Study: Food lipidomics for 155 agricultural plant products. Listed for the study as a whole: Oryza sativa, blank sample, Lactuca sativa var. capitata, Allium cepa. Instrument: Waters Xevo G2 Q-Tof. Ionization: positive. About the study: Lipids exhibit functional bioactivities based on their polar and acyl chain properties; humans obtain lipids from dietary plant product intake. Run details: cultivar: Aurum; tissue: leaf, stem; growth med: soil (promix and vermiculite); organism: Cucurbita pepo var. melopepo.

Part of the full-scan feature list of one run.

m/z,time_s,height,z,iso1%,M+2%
859.798,573,9.9e2,-,-,-
170.130,573,8.0e2,-,-,-
1049.828,573,5.5e2,-,-,-
984.891,573,3.9e2,-,-,-
935.799,573,3.6e2,1,63,-
279.159,574,5.9e2,-,-,-
973.886,574,3.5e2,-,-,-
673.479,574,3.1e2,-,-,-
958.867,574,1.0e3,-,-,-
171.150,574,4.1e2,-,-,-
537.459,574,3.7e2,-,-,-
1050.861,574,3.3e2,-,-,-
756.568,574,5.7e2,-,-,-
392.292,574,4.5e2,-,-,-
395.364,575,9.4e2,-,-,-
689.506,575,7.0e2,-,-,-
190.965,575,4.8e2,-,-,-
693.429,575,3.2e2,-,-,-
692.511,575,2.8e2,-,-,-
982.882,575,1.0e3,-,-,-
190.953,575,7.0e2,-,-,-
167.029,575,4.0e2,-,-,-
573.501,575,3.3e2,-,-,-
664.711,575,3.1e2,-,-,-
386.389,576,7.8e2,-,-,-
395.382,576,7.4e2,-,-,-
951.914,576,6.7e2,-,-,-
857.826,576,4.5e2,-,-,-
694.456,576,4.4e2,-,-,-
1008.894,576,4.4e2,-,-,-
713.489,576,3.7e2,-,-,-
756.551,576,8.1e2,-,-,-
693.449,576,5.1e2,-,-,-
695.464,576,4.2e2,-,-,-
894.522,576,3.7e2,-,-,-
911.858,576,3.3e2,-,-,-
671.669,577,1.2e3,-,-,-
881.836,577,4.2e2,-,-,-
716.526,577,3.5e2,-,-,-
857.729,577,3.3e2,-,-,-
758.574,577,3.2e2,-,-,-
167.037,577,2.9e2,-,-,-
856.803,577,7.9e2,-,-,-
190.959,577,7.2e2,-,-,-
997.888,577,5.2e2,-,-,-
129.106,577,4.7e2,-,-,-
730.727,577,3.0e2,-,-,-
950.918,577,6.2e2,-,-,-
766.744,577,4.2e2,-,-,-
395.361,578,1.5e3,-,-,-
672.666,578,6.7e2,-,-,-
690.502,578,6.4e2,-,-,-
778.537,578,4.0e2,-,-,-
171.145,578,3.7e2,-,-,-
742.708,578,3.2e2,-,-,-
1007.910,578,3.0e2,-,-,-
1078.881,578,6.9e2,1,34,-
410.390,578,3.7e2,-,-,-
396.370,578,3.6e2,-,-,-
536.437,578,9.1e2,-,-,-
711.470,578,8.6e2,-,-,-
880.806,578,3.2e2,-,-,-
671.478,578,3.0e2,-,-,-
872.575,578,7.0e2,-,-,-
668.629,578,5.4e2,-,-,-
894.554,578,4.5e2,1,55,-
392.279,578,3.9e2,-,-,-
1076.895,578,3.7e2,-,-,-
1302.194,578,3.5e2,-,-,-
729.720,578,3.4e2,-,-,-
241.197,578,2.8e2,-,-,-
671.674,579,1.3e3,-,-,-
207.153,579,5.2e2,-,-,-
167.034,579,3.7e2,-,-,-
710.474,579,7.3e2,-,-,-
716.512,579,3.4e2,-,-,-
899.838,579,3.4e2,-,-,-
207.161,579,3.1e2,-,-,-
871.569,579,1.3e3,-,-,-
689.493,579,7.0e2,-,-,-
1078.899,579,6.1e2,-,-,-
907.517,580,4.8e2,-,-,-
1103.899,580,4.3e2,-,-,-
1136.952,580,3.5e2,-,-,-
859.807,580,6.2e2,-,-,-
1302.180,580,3.5e2,-,-,-
778.522,580,3.2e2,-,-,-
1035.892,580,3.0e2,-,-,-
747.608,580,1.3e3,-,-,-
956.845,580,7.2e2,-,-,-
766.756,580,4.9e2,-,-,-
882.822,580,3.9e2,-,-,-
1048.907,582,4.5e2,-,-,-
338.346,582,3.2e2,-,-,-
880.833,582,1.4e3,-,-,-
747.595,582,1.1e3,-,-,-
1077.888,582,1.1e3,-,-,-
190.959,582,1.1e3,-,-,-
1025.827,582,3.4e2,1,102,-
997.690,583,1.0e3,1,70,104
690.509,583,4.3e2,-,-,-
1104.895,583,3.8e2,-,-,-
1079.905,583,3.2e2,-,-,-
767.745,583,3.0e2,-,-,-
537.454,583,2.9e2,-,-,-
949.843,583,1.4e3,-,-,-
871.597,583,5.1e2,-,-,-
671.466,583,4.7e2,-,-,-
1137.963,583,4.3e2,-,-,-
1103.895,583,3.3e2,-,-,-
1064.910,583,3.1e2,-,-,-
913.768,583,3.0e2,-,-,-
1111.745,584,6.1e2,-,-,-
1112.734,584,4.6e2,-,-,-
1136.943,584,2.8e2,-,-,-
147.934,584,7.2e2,-,-,-
1000.720,584,6.7e2,-,-,-
573.490,584,5.6e2,-,-,-
714.511,584,4.6e2,-,-,-
1046.888,585,6.5e2,-,-,-
693.438,585,5.9e2,-,-,-
1109.740,585,5.2e2,1,84,-
884.834,585,3.7e2,-,-,-
951.883,585,3.5e2,-,-,-
693.450,585,4.4e2,-,-,-
690.496,585,6.5e2,1,34,-
983.879,585,5.5e2,-,-,-
998.705,585,5.4e2,-,-,-
894.554,585,3.9e2,-,-,-
613.573,585,2.9e2,-,-,-
910.816,586,1.5e3,-,-,-
983.893,586,5.0e2,-,-,-
715.425,586,3.0e2,-,-,-
1062.929,586,8.3e2,-,-,-
689.510,586,4.2e2,-,-,-
1109.756,586,4.0e2,-,-,-
893.538,586,7.7e2,-,-,-
880.818,586,5.0e2,-,-,-
129.103,586,4.8e2,-,-,-
807.790,586,3.5e2,-,-,-
689.612,586,3.4e2,-,-,-
392.286,586,8.3e2,-,-,-
207.159,586,3.7e2,-,-,-
1063.884,586,3.6e2,-,-,-
111.092,586,3.0e2,-,-,-
338.346,586,2.9e2,-,-,-
847.805,587,1.5e3,-,-,-
537.437,587,7.4e2,-,-,-
690.511,587,6.2e2,-,-,-
209.079,587,6.2e2,-,-,-
949.880,587,5.8e2,-,-,-
188.960,587,9.4e2,-,-,-
710.474,587,8.4e2,-,-,-
756.542,587,7.1e2,1,49,-
712.501,588,5.5e2,-,-,-
296.256,588,3.9e2,-,-,-
695.460,588,3.8e2,-,-,-
945.866,588,3.6e2,-,-,-
1076.852,588,3.2e2,-,-,-
947.879,588,2.9e2,-,-,-
712.489,588,6.1e2,-,-,-
873.592,588,5.9e2,-,-,-
892.543,588,3.8e2,-,-,-
130.049,588,2.9e2,-,-,-
691.517,588,2.9e2,-,-,-
689.625,588,4.6e2,-,-,-
1000.706,588,4.1e2,-,-,-
717.450,588,3.1e2,-,-,-
758.568,588,2.8e2,-,-,-
640.686,588,2.8e2,-,-,-
397.382,588,1.2e3,-,-,-
149.026,588,1.1e3,-,-,-
1180.063,589,4.5e2,-,-,-
778.544,589,4.0e2,-,-,-
1292.327,589,3.3e2,-,-,-
167.030,589,3.0e2,-,-,-
848.815,589,6.3e2,-,-,-
713.480,589,4.4e2,-,-,-
536.443,589,7.8e2,-,-,-
169.137,589,5.4e2,-,-,-
129.099,589,3.3e2,-,-,-
621.652,589,9.0e2,1,38,-
1179.059,589,5.5e2,-,-,-
847.798,590,1.1e3,-,-,-
908.840,590,7.5e2,-,-,-
198.159,590,6.8e2,-,-,-
697.476,590,5.4e2,-,-,-
199.179,590,3.2e2,-,-,-
894.852,590,3.0e2,-,-,-
910.834,590,1.3e3,1,72,-
712.476,590,8.7e2,-,-,-
944.846,590,4.7e2,-,-,-
716.519,590,3.5e2,-,-,-
688.468,590,9.2e2,-,-,-
1078.876,590,5.9e2,-,-,-
409.368,590,4.3e2,-,-,-
710.467,591,7.8e2,-,-,-
911.853,591,6.3e2,-,-,-
1078.900,591,5.1e2,-,-,-
573.492,591,3.9e2,-,-,-
858.798,591,3.1e2,-,-,-
640.692,591,4.0e2,-,-,-
691.498,591,4.4e2,-,-,-
167.036,591,3.8e2,-,-,-
872.589,592,6.9e2,-,-,-
958.884,592,6.0e2,-,-,-
665.703,592,4.8e2,-,-,-
621.664,592,4.0e2,-,-,-
190.959,592,7.1e2,-,-,-
961.877,592,4.4e2,-,-,-
711.478,592,4.0e2,-,-,-
848.801,592,3.2e2,-,-,-
170.128,592,1.2e3,-,-,-
690.497,592,6.5e2,-,-,-
894.539,592,5.4e2,1,52,-
934.866,592,5.1e2,-,-,-
778.524,592,2.8e2,-,-,-
858.819,593,6.0e2,-,-,-
338.339,593,4.2e2,-,-,-
973.885,593,3.8e2,-,-,-
167.031,593,3.3e2,-,-,-
713.481,593,8.5e2,-,-,-
900.840,593,7.6e2,-,-,-
847.799,593,7.1e2,-,-,-
959.883,593,4.4e2,-,-,-
207.158,593,3.5e2,-,-,-
693.445,593,8.1e2,1,33,-
757.743,593,6.5e2,-,-,-
847.813,593,5.3e2,-,-,-
974.888,593,3.4e2,-,-,-
664.693,594,7.7e2,1,40,-
893.533,594,1.2e3,-,-,-
780.770,594,6.4e2,-,-,-
714.510,594,4.4e2,-,-,-
647.669,594,3.2e2,-,-,-
717.446,594,3.0e2,-,-,-
125.109,594,2.8e2,-,-,-
712.477,594,8.1e2,-,-,-
958.897,594,6.8e2,-,-,-
129.100,594,4.1e2,-,-,-
147.938,594,3.4e2,-,-,-
758.724,594,3.2e2,-,-,-
781.791,594,3.1e2,-,-,-
910.796,594,3.0e2,-,-,-
1077.875,594,1.1e3,-,-,-
703.705,594,6.6e2,-,-,-
537.435,594,5.4e2,-,-,-
806.784,594,3.4e2,-,-,-
409.373,594,3.1e2,-,-,-
984.893,594,2.9e2,-,-,-
692.511,594,2.8e2,-,-,-
758.552,595,5.2e2,-,-,-
894.548,595,5.1e2,-,-,-
781.749,595,3.3e2,-,-,-
807.791,595,3.2e2,-,-,-
691.511,595,2.9e2,-,-,-
859.816,595,1.2e3,-,-,-
757.728,595,8.3e2,-,-,-
1105.918,595,5.2e2,-,-,-
711.465,595,3.3e2,-,-,-
900.849,595,1.0e3,-,-,-
1104.912,595,4.4e2,-,-,-
907.526,595,2.8e2,-,-,-
893.543,595,9.8e2,-,-,-
784.570,595,2.8e2,-,-,-
694.446,595,2.8e2,-,-,-
702.711,596,1.0e3,-,-,-
710.477,596,7.0e2,-,-,-
894.855,596,5.2e2,-,-,-
860.813,596,5.1e2,-,-,-
1020.899,596,4.1e2,-,-,-
207.162,596,3.7e2,-,-,-
867.862,596,3.4e2,-,-,-
948.682,596,3.1e2,-,-,-
984.880,596,3.0e2,-,-,-
911.843,596,3.0e2,-,-,-
866.847,597,4.3e2,-,-,-
664.701,597,4.2e2,-,-,-
690.513,597,8.0e2,-,-,-
907.495,597,4.3e2,-,-,-
1076.876,597,4.2e2,-,-,-
714.502,597,4.1e2,-,-,-
338.347,597,3.3e2,-,-,-
671.456,597,3.1e2,-,-,-
693.455,597,5.0e2,-,-,-
713.495,597,2.9e2,-,-,-
884.843,597,4.0e2,-,-,-
690.500,598,8.8e2,-,-,-
1078.887,598,8.0e2,1,51,-
911.833,598,3.7e2,-,-,-
546.508,598,3.1e2,-,-,-
190.958,598,9.0e2,-,-,-
188.956,598,8.8e2,-,-,-
872.588,598,5.8e2,-,-,-
1103.901,598,5.4e2,-,-,-
885.863,598,3.7e2,-,-,-
893.522,598,3.3e2,-,-,-
847.788,598,3.3e2,-,-,-
858.815,598,9.5e2,-,-,-
279.159,598,4.9e2,-,-,-
907.523,598,3.7e2,-,-,-
1104.871,598,2.9e2,-,-,-
871.576,599,1.4e3,-,-,-
149.025,599,7.4e2,-,-,-
756.550,599,6.0e2,-,-,-
859.827,599,9.5e2,-,-,-
894.557,599,8.4e2,-,-,-
693.443,599,4.0e2,-,-,-
758.593,599,3.3e2,-,-,-
892.524,599,3.2e2,-,-,-
711.478,599,3.0e2,-,-,-
188.958,599,1.3e3,-,-,-
536.437,599,6.5e2,-,-,-
392.283,599,5.3e2,-,-,-
980.843,599,3.0e2,-,-,-
908.522,599,2.9e2,-,-,-
926.839,600,3.3e2,-,-,-
717.451,600,2.8e2,-,-,-
241.703,600,5.0e2,-,-,-
1428.956,600,4.1e2,-,-,-
858.803,600,4.0e2,-,-,-
778.535,600,3.9e2,-,-,-
279.162,600,6.2e2,-,-,-
714.501,600,5.9e2,-,-,-
1079.892,600,4.5e2,-,-,-
1077.870,601,8.1e2,-,-,-
167.039,601,3.8e2,-,-,-
149.931,601,1.1e3,-,-,-
190.963,601,5.8e2,-,-,-
1076.879,601,3.0e2,-,-,-
713.487,602,5.0e2,2,49,-
219.177,602,3.0e2,-,-,-
693.448,602,8.4e2,-,-,-
1147.860,602,7.6e2,-,-,-
984.878,602,4.7e2,-,-,-
241.201,602,3.7e2,-,-,-
962.882,602,3.2e2,-,-,-
171.149,602,4.8e2,-,-,-
958.869,602,1.2e3,-,-,-
545.503,602,1.0e3,-,-,-
691.718,602,5.0e2,-,-,-
1059.002,603,1.6e3,-,-,-
170.129,603,1.2e3,-,-,-
688.494,603,1.5e3,-,-,-
958.882,603,1.4e3,-,-,-
689.477,603,8.2e2,-,-,-
129.103,603,5.6e2,-,-,-
1149.867,603,4.7e2,-,-,-
951.864,603,3.7e2,-,-,-
999.900,603,3.3e2,-,-,-
149.023,603,8.6e2,-,-,-
980.897,603,5.7e2,-,-,-
778.545,603,3.3e2,-,-,-
695.464,603,3.8e2,-,-,-
712.481,604,4.5e2,-,-,-
952.860,604,3.4e2,-,-,-
959.881,604,9.6e2,1,40,-
1061.008,604,5.9e2,-,-,-
984.891,604,4.0e2,-,-,-
894.547,604,4.8e2,-,-,-
1077.854,604,4.0e2,-,-,-
757.557,604,3.8e2,-,-,-
1001.724,604,3.7e2,-,-,-
279.155,604,3.5e2,-,-,-
911.815,605,6.3e2,-,-,-
756.577,605,4.0e2,-,-,-
537.443,605,3.4e2,-,-,-
885.830,605,3.1e2,-,-,-
545.511,605,2.8e2,-,-,-
911.845,605,1.2e3,-,-,-
241.203,605,7.0e2,-,-,-
392.276,605,5.6e2,-,-,-
1105.934,605,5.1e2,-,-,-
427.378,605,3.1e2,-,-,-
1058.991,605,1.6e3,1,75,-
188.960,605,7.6e2,-,-,-
872.584,605,6.7e2,-,-,-
409.389,605,4.7e2,-,-,-
936.878,605,4.2e2,-,-,-
693.453,605,4.0e2,-,-,-
758.576,605,2.9e2,-,-,-
409.379,606,4.4e2,-,-,-
871.564,606,9.2e2,1,70,-
958.856,606,6.3e2,-,-,-
951.866,606,5.6e2,-,-,-
978.913,606,4.6e2,-,-,-
1060.975,606,3.6e2,-,-,-
693.719,606,2.8e2,-,-,-
190.958,606,8.8e2,-,-,-
958.905,607,5.2e2,-,-,-
925.869,607,4.7e2,-,-,-
241.207,607,3.4e2,-,-,-
573.482,607,6.1e2,-,-,-
938.865,607,3.3e2,-,-,-
207.159,607,3.2e2,-,-,-
673.477,607,2.9e2,-,-,-
710.478,607,8.5e2,1,36,-
392.286,607,7.7e2,-,-,-
171.150,607,4.6e2,-,-,-
327.079,607,3.9e2,-,-,-
